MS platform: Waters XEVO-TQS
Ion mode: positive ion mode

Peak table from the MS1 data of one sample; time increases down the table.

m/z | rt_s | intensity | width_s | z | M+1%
328.675 | 358 | 2.6e7 | 8 | - | -
328.547 | 358 | 2.5e7 | 6 | - | -
329.379 | 358 | 2.4e7 | 10 | - | -
326.498 | 358 | 2.2e7 | 6 | - | -
329.507 | 358 | 1.2e7 | 14 | - | -
233.649 | 358 | 1.0e7 | 90 | - | -
330.532 | 358 | 9.8e6 | 10 | - | -
233.521 | 358 | 8.6e6 | 104 | - | -
251.003 | 358 | 7.8e6 | 8 | - | -
226.734 | 358 | 7.6e6 | 61 | - | -
269.701 | 358 | 6.9e6 | 100 | - | -
139.770 | 358 | 6.9e6 | 8 | - | -
139.898 | 358 | 6.0e6 | 8 | - | -
140.218 | 358 | 5.9e6 | 10 | - | -
252.860 | 358 | 5.7e6 | 10 | - | -
139.642 | 358 | 5.6e6 | 8 | - | -
252.796 | 358 | 5.6e6 | 10 | - | -
252.924 | 358 | 5.5e6 | 10 | - | -
233.393 | 358 | 5.4e6 | 90 | - | -
140.026 | 358 | 5.4e6 | 8 | - | -
139.834 | 358 | 5.4e6 | 8 | - | -
140.090 | 358 | 4.7e6 | 8 | - | -
235.378 | 358 | 3.7e6 | 20 | - | -
329.187 | 360 | 2.8e7 | 8 | - | -
327.330 | 360 | 2.4e7 | 8 | - | -
329.443 | 360 | 1.3e7 | 14 | - | -
330.660 | 360 | 1.0e7 | 8 | - | -
233.585 | 360 | 9.7e6 | 108 | - | -
233.457 | 360 | 8.8e6 | 80 | - | -
250.747 | 360 | 7.2e6 | 12 | - | -
250.939 | 360 | 6.4e6 | 12 | - | -
139.962 | 360 | 6.2e6 | 8 | - | -
226.670 | 360 | 5.4e6 | 16 | - | -
237.876 | 362 | 3.9e6 | 22 | - | -
235.955 | 364 | 1.2e7 | 94 | - | -
233.714 | 364 | 1.0e7 | 126 | - | -
233.842 | 364 | 1.0e7 | 104 | - | -
149.888 | 364 | 5.0e6 | 106 | - | -
127.858 | 364 | 4.7e6 | 18 | - | -
172.046 | 364 | 3.5e6 | 16 | - | -
